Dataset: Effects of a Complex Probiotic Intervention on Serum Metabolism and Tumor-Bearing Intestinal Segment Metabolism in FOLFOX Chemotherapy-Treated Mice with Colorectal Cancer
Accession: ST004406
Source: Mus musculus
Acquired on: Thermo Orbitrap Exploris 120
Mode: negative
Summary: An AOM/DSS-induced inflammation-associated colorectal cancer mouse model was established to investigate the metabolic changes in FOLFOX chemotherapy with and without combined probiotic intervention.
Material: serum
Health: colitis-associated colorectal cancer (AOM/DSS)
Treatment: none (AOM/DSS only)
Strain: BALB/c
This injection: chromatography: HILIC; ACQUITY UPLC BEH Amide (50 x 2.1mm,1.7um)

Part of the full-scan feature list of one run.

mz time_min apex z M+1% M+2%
350.906 0.10 2.0e4 - - -
336.962 0.11 2.3e4 - - -
94.982 0.14 6.0e4 - - -
451.818 0.14 2.2e4 - - -
146.965 0.15 1.8e6 - - -
89.024 0.15 6.6e5 - - -
510.880 0.15 2.0e4 - - -
219.977 0.17 2.1e4 - - -
507.777 0.17 2.0e4 - - -
248.972 0.18 2.1e5 - - -
309.173 0.22 1.7e6 - - -
291.035 0.22 1.6e6 - - -
365.032 0.22 1.6e6 - - -
317.105 0.22 1.0e6 - - -
245.011 0.22 8.2e5 - - -
507.314 0.23 1.1e6 - - -
121.028 0.23 3.6e5 - - -
397.204 0.24 1.6e6 - - -
495.311 0.24 1.4e6 - - -
250.144 0.24 5.3e5 - - -
225.024 0.25 1.3e6 - - -
511.344 0.25 1.2e6 - - -
497.328 0.26 1.5e6 - - -
293.014 0.27 5.9e5 - - -
218.996 0.29 1.6e6 - - -
73.029 0.32 1.2e6 - - -
1112.821 0.34 1.4e6 - - -
377.209 0.34 9.4e5 - - -
601.456 0.35 1.7e6 - - -
334.081 0.35 1.1e6 - - -
645.425 0.36 1.6e6 - - -
597.427 0.36 1.5e6 - - -
70.312 0.36 1.3e6 - - -
635.502 0.37 1.1e6 - - -
215.001 0.40 8.4e5 - - -
765.510 0.41 1.2e6 - - -
881.513 0.42 1.6e6 - - -
98.170 0.42 9.6e5 - - -
861.540 0.42 7.3e5 - - -
111.008 0.42 4.0e5 - - -
263.164 0.43 1.5e6 - - -
531.440 0.43 1.5e6 1 42 -
503.409 0.43 1.3e6 1 44 -
501.393 0.43 1.3e6 1 40 -
477.393 0.43 1.3e6 - - -
231.076 0.43 1.1e6 - - -
901.541 0.43 6.4e5 - - -
257.211 0.43 5.4e5 - - -
499.377 0.43 4.7e5 - - -
555.439 0.44 1.8e6 - - -
971.657 0.44 1.5e6 - - -
311.221 0.44 1.3e6 - - -
267.159 0.44 1.2e6 - - -
447.346 0.44 1.1e6 - - -
247.082 0.44 1.1e6 - - -
445.330 0.44 9.7e5 - - -
155.001 0.44 9.2e5 - - -
475.378 0.44 8.8e5 - - -
449.362 0.44 6.7e5 - - -
219.174 0.44 4.7e5 - - -
76.970 0.44 4.3e5 - - -
365.267 0.44 3.2e5 - - -
792.529 0.44 2.6e5 - - -
183.102 0.45 1.5e6 - - -
331.190 0.45 1.2e6 - - -
349.201 0.45 5.9e5 - - -
347.185 0.45 5.6e5 - - -
553.373 0.45 5.6e5 - - -
579.388 0.45 4.1e5 - - -
205.159 0.45 4.1e5 - - -
577.373 0.45 4.1e5 - - -
255.195 0.45 4.0e5 - - -
882.548 0.45 3.2e5 - - -
789.508 0.45 3.1e5 - - -
865.639 0.45 3.1e5 - - -
216.077 0.45 2.6e5 - - -
725.554 0.46 1.7e6 1 47 -
429.300 0.46 9.5e5 - - -
284.960 0.46 9.0e5 - - -
286.958 0.46 8.9e5 - - -
709.524 0.46 5.3e5 - - -
792.574 0.46 4.9e5 - - -
419.315 0.46 4.0e5 - - -
451.377 0.46 3.7e5 - - -
417.145 0.46 2.9e5 - - -
415.147 0.46 2.8e5 - - -
184.822 0.47 1.7e6 - - -
180.826 0.47 1.7e6 - - -
160.842 0.47 1.6e6 - - -
838.477 0.47 1.4e6 1 39 -
864.507 0.47 1.3e6 1 46 107
198.798 0.47 1.3e6 - - -
836.477 0.47 1.2e6 1 44 -
174.055 0.47 1.2e6 - - -
271.976 0.47 1.1e6 - - -
500.191 0.47 1.0e6 - - -
142.917 0.47 9.2e5 - - -
959.609 0.47 9.1e5 1 61 -
140.919 0.47 9.0e5 - - -
987.639 0.47 8.7e5 - - -
284.053 0.47 8.3e5 - - -
178.843 0.47 8.1e5 - - -
180.841 0.47 7.9e5 - - -
242.048 0.47 7.9e5 - - -
961.623 0.47 7.3e5 1 42 -
303.958 0.47 6.9e5 - - -
224.032 0.47 6.7e5 - - -
862.479 0.47 6.7e5 - - -
281.175 0.47 6.0e5 - - -
783.478 0.47 5.9e5 - - -
196.800 0.47 5.8e5 - - -
697.522 0.47 5.2e5 - - -
1011.639 0.47 5.0e5 1 65 -
983.608 0.47 4.9e5 - - -
240.006 0.47 4.9e5 - - -
101.060 0.47 4.8e5 - - -
989.651 0.47 4.3e5 - - -
695.508 0.47 4.3e5 - - -
868.523 0.47 3.9e5 - - -
433.140 0.47 3.7e5 - - -
445.121 0.47 3.1e5 - - -
169.849 0.47 3.0e5 - - -
222.764 0.47 2.6e5 - - -
181.086 0.47 2.3e5 - - -
455.315 0.48 1.5e6 - - -
273.974 0.48 1.1e6 - - -
529.424 0.48 8.2e5 - - -
840.493 0.48 8.0e5 1 43 -
365.195 0.48 7.3e5 - - -
233.931 0.48 6.0e5 - - -
141.092 0.48 4.9e5 - - -
886.478 0.48 3.8e5 1 59 -
884.478 0.48 3.5e5 - - -
870.676 0.48 2.8e5 - - -
243.964 0.48 2.6e5 - - -
258.963 0.49 8.9e5 - - -
363.216 0.49 8.6e5 - - -
443.143 0.49 7.8e5 - - -
445.140 0.49 7.6e5 - - -
140.986 0.49 6.0e5 - - -
860.478 0.49 5.7e5 1 62 -
527.408 0.49 3.3e5 - - -
789.609 0.49 2.8e5 - - -
197.042 0.49 2.1e5 - - -
761.579 0.51 1.5e6 1 49 15
871.689 0.51 1.5e6 1 47 -
125.035 0.51 1.1e6 - - -
256.966 0.51 9.5e5 - - -
473.362 0.51 8.5e5 1 35 -
531.299 0.51 7.6e5 1 33 -
888.508 0.51 7.5e5 1 52 103
172.957 0.51 6.2e5 - - -
846.577 0.51 5.5e5 - - -
788.520 0.51 5.3e5 - - -
496.272 0.51 3.0e5 - - -
210.007 0.51 3.0e5 - - -
385.149 0.51 2.5e5 - - -
315.253 0.52 1.4e6 - - -
217.002 0.52 9.9e5 - - -
168.102 0.52 8.1e5 - - -
207.050 0.52 6.8e5 - - -
156.990 0.52 6.8e5 - - -
159.102 0.52 5.6e5 - - -
161.045 0.52 5.5e5 - - -
843.657 0.52 2.0e5 - - -
154.947 0.52 1.7e5 - - -
904.642 0.53 1.4e6 - - -
874.593 0.53 9.9e5 - - -
367.211 0.53 8.5e5 1 29 -
295.154 0.53 6.8e5 - - -
573.450 0.53 4.4e5 - - -
471.346 0.53 2.6e5 - - -
233.154 0.53 2.4e5 - - -
783.516 0.53 2.4e5 - - -
429.284 0.53 1.9e5 - - -
793.580 0.53 1.9e5 - - -
880.644 0.54 1.3e6 - - -
151.051 0.54 1.3e6 - - -
147.029 0.54 7.1e5 - - -
164.035 0.54 6.1e5 - - -
950.607 0.54 5.7e5 - - -
912.505 0.54 5.3e5 - - -
914.506 0.54 4.3e5 - - -
227.128 0.54 3.4e5 - - -
209.081 0.54 3.0e5 - - -
255.046 0.54 2.6e5 - - -
167.061 0.54 2.1e5 - - -
99.179 0.55 1.8e6 - - -
800.556 0.55 1.3e6 - - -
895.574 0.55 1.2e6 1 74 -
832.619 0.55 1.1e6 1 52 -
99.290 0.55 9.5e5 - - -
180.033 0.55 8.4e5 - - -
855.628 0.55 7.3e5 - - -
257.077 0.55 5.7e5 - - -
248.580 0.55 5.6e5 - - -
924.670 0.55 4.2e5 - - -
293.086 0.55 4.1e5 - - -
211.072 0.55 4.1e5 - - -
591.460 0.55 3.9e5 - - -
986.629 0.55 3.8e5 - - -
96.175 0.56 1.8e6 - - -
86.060 0.56 1.6e6 - - -
96.288 0.56 1.3e6 - - -
248.079 0.56 1.0e6 - - -
952.587 0.56 9.7e5 1 70 -
86.172 0.56 7.8e5 - - -
917.579 0.56 7.3e5 - - -
96.399 0.56 7.1e5 - - -
788.557 0.56 7.0e5 - - -
834.635 0.56 6.7e5 - - -
431.190 0.56 6.5e5 - - -
159.066 0.56 6.4e5 - - -
956.621 0.56 6.1e5 - - -
327.107 0.56 5.1e5 - - -
365.180 0.56 5.0e5 - - -
85.836 0.56 4.3e5 - - -
89.399 0.56 3.7e5 - - -
943.597 0.56 3.7e5 - - -
967.599 0.56 3.6e5 - - -
795.567 0.56 3.4e5 - - -
257.102 0.56 3.1e5 - - -
563.429 0.56 3.0e5 - - -
867.551 0.57 1.7e6 - - -
736.525 0.57 1.6e6 1 64 27
770.510 0.57 1.5e6 1 62 -
924.556 0.57 1.4e6 1 51 -
83.394 0.57 1.3e6 - - -
523.253 0.57 1.1e6 - - -
762.540 0.57 1.0e6 1 47 -
83.057 0.57 9.2e5 - - -
862.556 0.57 9.1e5 1 45 -
764.557 0.57 8.3e5 1 48 -
86.284 0.57 8.0e5 - - -
954.605 0.57 7.8e5 1 73 -
545.258 0.57 6.5e5 - - -
579.497 0.57 6.5e5 1 46 -
83.505 0.57 6.2e5 - - -
529.330 0.57 5.4e5 - - -
958.636 0.57 5.2e5 - - -
537.414 0.57 5.1e5 - - -
939.567 0.57 4.9e5 - - -
86.396 0.57 4.8e5 - - -
267.071 0.57 4.8e5 - - -
605.403 0.57 4.2e5 - - -
86.508 0.57 4.2e5 - - -
145.086 0.57 3.9e5 - - -
187.097 0.57 2.2e5 - - -
838.556 0.58 1.7e6 1 57 -
577.482 0.58 1.4e6 1 48 -
575.466 0.58 1.4e6 1 44 -
786.505 0.58 1.3e6 1 53 -
80.279 0.58 1.2e6 - - -
900.556 0.58 1.2e6 1 66 -
732.494 0.58 1.1e6 1 52 -
93.733 0.58 8.8e5 - - -
83.170 0.58 8.7e5 - - -
744.495 0.58 6.4e5 - - -
236.104 0.58 6.0e5 - - -
80.391 0.58 5.9e5 - - -
265.107 0.58 5.5e5 - - -
520.407 0.58 5.3e5 - - -
718.479 0.58 5.1e5 - - -
708.494 0.58 4.9e5 - - -
194.048 0.58 4.5e5 - - -
83.281 0.58 3.9e5 - - -
86.732 0.58 3.9e5 - - -
941.580 0.58 2.8e5 - - -
93.621 0.59 1.7e6 - - -
720.494 0.59 1.1e6 1 37 -
828.574 0.59 9.1e5 - - -
535.398 0.59 7.0e5 - - -
734.509 0.59 6.8e5 1 63 -
201.112 0.59 6.4e5 - - -
83.618 0.59 5.4e5 - - -
262.144 0.59 5.0e5 - - -
710.509 0.59 4.5e5 - - -
421.330 0.59 3.4e5 - - -
91.177 0.59 3.2e5 - - -
833.563 0.59 2.6e5 - - -
91.066 0.61 1.2e6 - - -
132.074 0.61 5.9e5 - - -
694.479 0.61 4.7e5 - - -
801.571 0.61 3.4e5 - - -
417.175 0.61 2.1e5 - - -
240.159 0.62 1.3e6 - - -
799.556 0.62 8.8e5 - - -
712.526 0.62 6.7e5 - - -
496.245 0.62 3.5e5 - - -
834.622 0.62 3.3e5 - - -
204.145 0.62 3.0e5 - - -
768.545 0.63 1.3e6 1 35 -
228.159 0.63 1.2e6 - - -
339.107 0.63 8.8e5 - - -
88.064 0.63 7.5e5 - - -
145.050 0.63 7.4e5 - - -
791.565 0.63 7.3e5 - - -
783.604 0.63 6.8e5 - - -
254.175 0.63 6.7e5 - - -
444.186 0.63 4.2e5 - - -
88.175 0.63 3.8e5 - - -
98.024 0.63 3.1e5 - - -
252.159 0.64 1.8e6 - - -
117.070 0.64 1.7e6 - - -
331.190 0.64 1.7e6 1 18 -
860.562 0.64 1.4e6 1 45 -
519.404 0.64 1.3e6 - - -
239.128 0.64 1.3e6 - - -
142.060 0.64 1.2e6 - - -
755.575 0.64 1.2e6 - - -
906.605 0.64 9.7e5 1 59 -
161.998 0.64 9.3e5 - - -
795.546 0.64 8.7e5 1 48 -
359.185 0.64 8.7e5 - - -
147.011 0.64 7.5e5 - - -
784.618 0.64 7.5e5 1 53 -
166.050 0.64 6.7e5 - - -
810.632 0.64 6.3e5 - - -
389.268 0.64 6.3e5 - - -
938.609 0.64 5.4e5 - - -
183.102 0.64 5.4e5 - - -
551.466 0.64 5.2e5 - - -
593.476 0.64 5.1e5 - - -
491.372 0.64 5.1e5 - - -
80.951 0.64 4.9e5 - - -
920.582 0.64 4.8e5 - - -
512.267 0.64 4.7e5 - - -
696.493 0.64 4.5e5 - - -
269.247 0.64 4.4e5 - - -
250.144 0.64 4.4e5 - - -
86.024 0.64 4.3e5 - - -
876.556 0.64 4.3e5 - - -
465.357 0.64 4.3e5 - - -
549.450 0.64 4.2e5 - - -
277.144 0.64 4.0e5 - - -
944.584 0.64 3.8e5 - - -
259.190 0.64 3.5e5 - - -
224.128 0.64 3.4e5 - - -
311.221 0.64 2.9e5 - - -
130.087 0.64 2.8e5 - - -
674.510 0.64 2.8e5 - - -
105.019 0.64 2.6e5 - - -
335.221 0.65 1.8e6 - - -
499.285 0.65 1.7e6 1 30 -
75.008 0.65 1.6e6 - - -
509.237 0.65 1.5e6 1 28 -
507.222 0.65 1.5e6 1 31 -
285.206 0.65 1.4e6 - - -
201.149 0.65 1.2e6 - - -
283.190 0.65 1.1e6 - - -
521.419 0.65 1.0e6 1 35 -
349.149 0.65 1.0e6 - - -
277.216 0.65 8.7e5 - - -
287.221 0.65 8.4e5 - - -
447.168 0.65 7.9e5 - - -
885.541 0.65 7.7e5 - - -
199.133 0.65 6.7e5 - - -
945.630 0.65 6.1e5 1 63 -
916.566 0.65 6.0e5 - - -
862.574 0.65 5.9e5 - - -
251.095 0.65 5.8e5 - - -
481.278 0.65 5.7e5 - - -
513.269 0.65 5.5e5 - - -
107.050 0.65 5.5e5 - - -
329.232 0.65 5.3e5 - - -
287.007 0.65 5.0e5 - - -
547.434 0.65 4.5e5 - - -
145.014 0.65 4.2e5 - - -
237.112 0.65 4.1e5 - - -
523.435 0.65 4.1e5 - - -
305.247 0.65 4.0e5 - - -
517.388 0.65 3.5e5 - - -
325.183 0.65 3.5e5 - - -
449.237 0.65 3.5e5 - - -
103.040 0.65 3.2e5 - - -
419.315 0.65 3.2e5 - - -
147.044 0.65 2.9e5 - - -
430.207 0.65 2.6e5 - - -
461.310 0.66 1.4e6 1 32 -
119.034 0.66 1.2e6 - - -
157.086 0.66 1.1e6 - - -
163.039 0.66 9.9e5 - - -
101.060 0.66 7.4e5 - - -
119.016 0.66 7.0e5 - - -
175.024 0.66 6.8e5 - - -
173.008 0.66 6.8e5 - - -
268.154 0.66 6.4e5 - - -
399.183 0.66 5.7e5 - - -
214.144 0.66 5.7e5 - - -
269.175 0.66 5.2e5 - - -
888.594 0.66 4.7e5 1 60 -
910.599 0.66 4.6e5 1 52 66
493.388 0.66 4.5e5 - - -
557.286 0.66 4.5e5 - - -
296.061 0.66 3.9e5 - - -
142.998 0.66 3.8e5 - - -
455.263 0.66 3.8e5 - - -
431.263 0.66 3.8e5 - - -
855.499 0.66 3.5e5 - - -
471.346 0.66 3.4e5 - - -
